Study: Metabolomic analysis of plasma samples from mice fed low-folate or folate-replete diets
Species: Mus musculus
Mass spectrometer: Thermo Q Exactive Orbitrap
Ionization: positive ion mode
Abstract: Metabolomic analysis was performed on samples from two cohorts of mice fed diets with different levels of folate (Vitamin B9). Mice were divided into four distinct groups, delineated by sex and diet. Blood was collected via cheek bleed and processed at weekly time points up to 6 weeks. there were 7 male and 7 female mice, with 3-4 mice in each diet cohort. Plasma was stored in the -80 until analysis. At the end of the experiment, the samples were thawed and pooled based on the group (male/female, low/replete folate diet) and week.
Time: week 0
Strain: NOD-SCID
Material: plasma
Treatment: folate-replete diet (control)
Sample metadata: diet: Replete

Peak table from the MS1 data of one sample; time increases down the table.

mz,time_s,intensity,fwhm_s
186.076,276,3.1e5,20
218.130,276,2.6e5,25
210.134,276,1.9e5,13
258.074,276,1.8e5,27
272.150,276,1.8e5,158
340.102,276,1.2e5,22
462.146,276,1.1e5,105
804.550,276,8.9e4,42
192.888,276,8.9e4,12
123.117,276,8.8e4,10
346.073,276,8.3e4,14
330.177,277,1.3e5,13
220.107,277,1.2e5,18
302.196,277,1.1e5,22
162.076,277,9.4e4,48
434.039,277,9.1e4,6
85.028,278,2.8e5,6
192.102,278,2.6e5,13
167.076,278,2.0e5,23
218.124,278,1.3e5,13
366.152,278,1.2e5,11
251.000,278,8.4e4,79
118.088,280,1.0e6,16
117.091,280,8.9e5,110
114.098,280,4.2e5,8
114.061,280,3.1e5,20
218.150,280,2.7e5,20
114.076,280,1.6e5,7
496.277,280,1.5e5,14
112.039,280,1.0e5,18
114.052,280,9.9e4,12
110.060,280,9.2e4,20
206.140,280,9.1e4,65
107.070,280,9.0e4,53
230.144,281,7.6e5,11
219.136,281,1.7e5,20
445.165,281,1.4e5,12
117.051,281,1.3e5,14
138.103,282,4.5e5,13
289.047,282,4.1e5,16
333.176,282,2.4e5,14
291.045,282,2.1e5,16
292.065,282,1.9e5,12
159.065,282,1.8e5,29
307.945,282,1.2e5,17
97.076,282,1.1e5,143
220.033,282,1.1e5,21
294.064,282,9.8e4,10
203.111,282,9.6e4,27
212.897,282,8.5e4,18
86.071,283,4.9e5,14
222.122,283,2.0e5,32
139.067,283,1.9e5,13
119.090,283,1.2e5,29
233.163,283,1.1e5,10
158.030,283,8.2e4,8
136.048,284,6.5e5,13
114.035,284,4.8e5,6
114.072,284,3.2e5,17
219.013,284,1.8e5,17
217.015,286,3.4e5,16
118.082,286,3.1e5,14
124.039,286,2.0e5,30
162.055,286,1.5e5,25
114.080,286,1.3e5,17
100.039,286,1.3e5,20
218.053,286,1.2e5,21
218.153,286,9.3e4,11
305.947,286,9.2e4,12
342.160,287,4.2e5,11
143.082,287,3.1e5,17
85.028,287,3.1e5,12
328.173,287,3.0e5,16
208.072,287,2.4e5,11
190.061,287,1.5e5,15
322.847,287,1.3e5,18
336.193,287,1.1e5,12
904.588,287,9.7e4,10
193.083,288,2.5e5,14
434.334,288,1.6e5,36
211.169,288,1.3e5,74
273.144,288,1.2e5,54
763.594,288,1.1e5,11
331.002,288,9.4e4,14
151.039,289,2.6e5,15
218.226,289,9.9e4,18
286.159,289,8.9e4,11
103.087,290,5.9e5,4
98.071,290,4.0e5,5
128.082,290,2.4e5,6
101.071,290,1.9e5,24
140.082,290,1.7e5,24
122.071,290,1.7e5,8
125.082,290,1.5e5,11
168.113,290,1.1e5,44
115.095,290,8.9e4,19
158.110,292,3.5e5,11
451.157,292,3.5e5,8
248.064,292,3.4e5,15
176.071,292,2.4e5,15
437.169,292,2.4e5,14
212.013,292,2.0e5,20
109.076,292,1.3e5,20
249.185,292,1.2e5,23
80.049,292,1.0e5,13
900.798,292,1.0e5,11
167.107,292,1.0e5,19
198.113,292,1.0e5,23
210.112,292,8.9e4,7
103.054,293,8.7e5,6
203.103,293,3.6e5,25
215.139,293,3.3e5,36
105.954,293,2.1e5,171
158.065,293,2.1e5,20
73.076,293,9.4e4,96
152.047,294,7.0e5,21
144.138,294,4.4e5,19
176.092,294,2.5e5,21
237.087,294,2.5e5,19
158.066,294,1.9e5,12
98.096,294,1.5e5,9
245.095,294,1.3e5,10
336.180,294,1.2e5,10
173.117,294,1.1e5,20
70.065,294,9.5e4,11
146.118,295,7.1e5,24
241.155,295,5.2e5,34
154.044,295,2.6e5,14
318.191,295,1.4e5,25
732.552,295,1.1e5,7
166.123,295,1.1e5,19
126.066,296,8.4e5,15
181.053,296,6.5e5,18
346.132,296,1.8e5,13
199.169,296,1.5e5,26
380.173,296,1.4e5,37
120.076,297,5.6e5,14
166.144,297,4.2e5,7
120.116,297,3.7e5,8
163.042,297,3.0e5,19
212.178,297,2.6e5,11
176.105,297,2.4e5,14
130.065,297,2.0e5,9
787.661,297,1.4e5,25
212.128,297,1.2e5,44
183.113,297,1.2e5,30
549.300,297,1.2e5,22
183.102,297,1.0e5,20
87.175,297,9.7e4,87
298.114,299,4.2e5,21
120.047,299,4.1e5,11
121.078,299,3.9e5,18
144.081,299,3.4e5,19
215.094,299,3.3e5,37
832.583,299,3.0e5,15
158.123,299,2.6e5,18
189.148,299,2.1e5,18
244.064,299,2.0e5,26
188.068,299,1.9e5,17
159.115,299,1.8e5,17
176.053,299,1.6e5,9
159.117,299,1.6e5,12
137.096,299,1.4e5,14
192.102,299,1.3e5,34
558.324,299,1.2e5,27
98.984,299,1.1e5,11
308.197,299,1.1e5,9
87.510,299,9.9e4,44
366.210,299,9.7e4,39
371.101,299,9.7e4,14
180.102,299,8.8e4,13
420.180,299,8.7e4,33
167.101,299,8.6e4,26
166.094,300,8.3e5,15
171.076,300,5.7e5,37
212.106,300,5.6e5,40
166.092,300,5.6e5,21
158.124,300,4.6e5,20
77.038,300,3.5e5,12
781.554,300,3.3e5,42
404.217,300,2.8e5,7
129.066,300,2.6e5,8
212.014,300,2.4e5,22
756.551,300,2.3e5,28
158.169,300,1.7e5,20
132.052,300,1.5e5,19
84.508,300,1.4e5,33
280.121,300,1.3e5,21
98.077,300,1.2e5,21
746.568,300,1.2e5,11
97.076,300,1.1e5,18
112.076,300,1.0e5,20
86.060,301,6.4e5,33
194.085,301,6.3e5,45
119.073,301,2.7e5,8
220.077,301,2.4e5,21
178.118,301,2.4e5,15
79.054,301,1.6e5,8
422.184,301,1.5e5,26
121.065,301,1.2e5,15
121.028,301,8.5e4,31
114.091,302,9.9e5,28
190.086,302,5.8e5,21
83.060,302,5.5e5,13
210.050,302,5.5e5,26
167.084,302,4.3e5,18
207.113,302,3.8e5,22
271.140,302,2.5e5,20
781.254,302,2.0e5,30
152.108,302,1.9e5,17
269.035,302,1.7e5,12
164.074,302,1.5e5,18
127.098,302,1.5e5,15
401.247,302,1.4e5,15
396.168,302,1.4e5,17
148.076,302,1.4e5,15
154.086,302,1.3e5,8
228.123,302,1.2e5,53
226.107,302,1.0e5,39
136.087,302,9.4e4,8
140.079,303,6.8e5,18
98.071,303,4.8e5,6
548.297,303,4.1e5,20
107.049,303,3.9e5,18
93.070,303,3.9e5,20
91.054,303,3.7e5,20
110.071,303,2.4e5,15
114.073,303,2.3e5,19
421.200,303,1.9e5,18
174.107,303,1.8e5,14
109.076,303,1.4e5,32
227.103,303,1.3e5,27
219.174,303,1.2e5,17
110.078,303,1.2e5,12
113.035,303,1.1e5,15
120.091,303,8.3e4,7
120.115,305,4.2e5,8
704.577,305,4.1e5,33
166.077,305,4.1e5,14
166.142,305,3.9e5,7
120.074,305,3.9e5,11
90.055,305,3.5e5,13
773.587,305,2.3e5,27
129.143,305,1.8e5,18
87.511,305,1.6e5,36
114.064,305,1.5e5,8
120.066,305,1.4e5,20
83.058,305,1.4e5,17
370.355,305,1.3e5,25
701.558,305,1.2e5,23
276.180,305,1.2e5,13
166.062,305,1.2e5,20
105.066,305,1.1e5,11
99.055,305,1.1e5,33
158.090,306,7.6e5,19
168.090,306,4.0e5,19
77.038,306,3.4e5,14
199.116,306,3.0e5,14
269.074,306,2.8e5,14
175.116,306,2.3e5,17
212.109,306,2.3e5,34
176.175,306,1.8e5,21
246.134,306,1.8e5,18
272.150,306,1.7e5,55
353.207,306,1.4e5,171
115.050,306,9.4e4,19
209.129,306,8.4e4,17
169.084,307,3.0e5,17
217.140,307,2.4e5,19
151.061,307,1.6e5,17
394.189,307,1.4e5,13
247.092,307,1.3e5,9
87.175,307,1.1e5,13
127.088,307,1.1e5,11
421.137,307,9.8e4,20
166.030,308,3.4e5,6
168.150,308,1.7e5,39
166.144,308,1.6e5,11
151.087,308,1.3e5,23
744.553,308,1.0e5,19
89.618,308,9.4e4,19
139.076,308,8.8e4,8
214.099,309,6.4e5,44
336.180,309,1.3e5,27
414.245,309,1.2e5,12
434.039,309,1.2e5,15
86.951,309,1.0e5,11
90.065,309,9.0e4,8
251.000,309,8.5e4,8
139.087,309,8.3e4,32
120.102,310,8.9e5,11
285.155,310,7.1e5,37
301.139,310,2.3e5,17
420.332,310,1.2e5,18
277.199,310,1.1e5,23
225.123,310,1.1e5,19
228.232,310,9.9e4,23
206.140,310,9.8e4,25
115.075,310,9.4e4,11
193.159,310,9.1e4,12
212.175,312,2.5e5,32
120.116,312,2.4e5,11
154.053,312,1.9e5,15
366.118,312,1.5e5,15
143.118,312,1.5e5,18
811.666,312,1.1e5,27
297.160,312,1.0e5,27
280.163,312,8.5e4,30
146.081,313,2.3e5,33
142.069,313,1.3e5,14
156.065,313,1.2e5,25
165.076,313,1.1e5,14
250.988,313,1.1e5,15
208.108,313,1.0e5,44
837.613,313,9.3e4,14
122.071,313,8.7e4,27
243.149,313,8.6e4,23
83.060,314,5.6e5,74
144.066,314,4.7e5,23
833.586,314,1.4e5,11
173.137,314,1.1e5,30
212.086,315,5.0e5,38
302.171,315,2.1e5,33
227.139,315,1.3e5,50
401.247,315,1.0e5,14
212.087,316,4.3e5,12
189.073,316,3.5e5,17
423.183,316,2.5e5,20
173.117,316,1.1e5,18
144.102,318,5.2e5,5
328.139,318,2.8e5,30
327.008,318,2.6e5,51
139.098,318,2.3e5,15
171.138,318,1.7e5,32
183.069,318,1.3e5,15
192.092,318,1.1e5,8
254.140,318,8.6e4,24
350.121,318,8.3e4,11
210.114,319,5.1e5,10
314.088,319,4.6e5,12
193.088,319,4.5e5,10
302.124,319,4.4e5,13
121.966,319,4.4e5,30
827.749,319,1.2e5,11
186.087,319,1.2e5,19
234.918,319,1.2e5,39
310.147,319,1.1e5,10
201.087,319,1.0e5,20
619.163,319,8.7e4,10
256.137,319,8.4e4,14
312.128,320,3.1e5,13
313.091,320,2.7e5,11
312.152,320,2.2e5,13
236.073,320,2.1e5,23
212.015,320,1.9e5,15
139.050,320,1.9e5,25
157.067,320,1.4e5,10
215.070,320,1.3e5,8
209.118,320,1.3e5,12
904.590,320,9.5e4,19
127.056,320,9.2e4,10
142.098,320,8.7e4,17
132.102,321,9.1e5,6
251.047,321,9.1e4,10
137.051,321,8.7e4,5
101.040,321,8.3e4,6
85.076,322,3.0e5,11
360.069,322,1.2e5,27
364.136,322,1.2e5,12
228.098,324,1.0e6,15
439.185,324,2.5e5,21
148.112,324,2.1e5,11
445.164,324,1.8e5,61
413.124,324,1.1e5,18
186.113,324,1.0e5,23
243.098,324,8.8e4,12
237.123,325,8.4e5,15
132.066,325,5.4e5,21
255.134,325,4.6e5,19
175.123,325,4.6e5,19
138.043,325,2.5e5,13
219.113,325,1.4e5,18
190.098,325,1.4e5,34
113.048,325,1.1e5,15
198.112,325,1.1e5,19
194.886,325,1.1e5,31
128.953,325,1.1e5,15
333.115,325,1.0e5,12
371.315,325,9.7e4,30
393.290,325,9.6e4,27
208.064,325,9.1e4,25
95.060,326,1.1e6,156
283.140,326,6.3e5,25
338.087,326,4.4e5,33
200.128,326,3.2e5,24
244.111,326,2.0e5,18
136.087,326,1.2e5,20
161.096,326,1.2e5,28
160.097,326,1.0e5,25
328.927,326,9.4e4,15
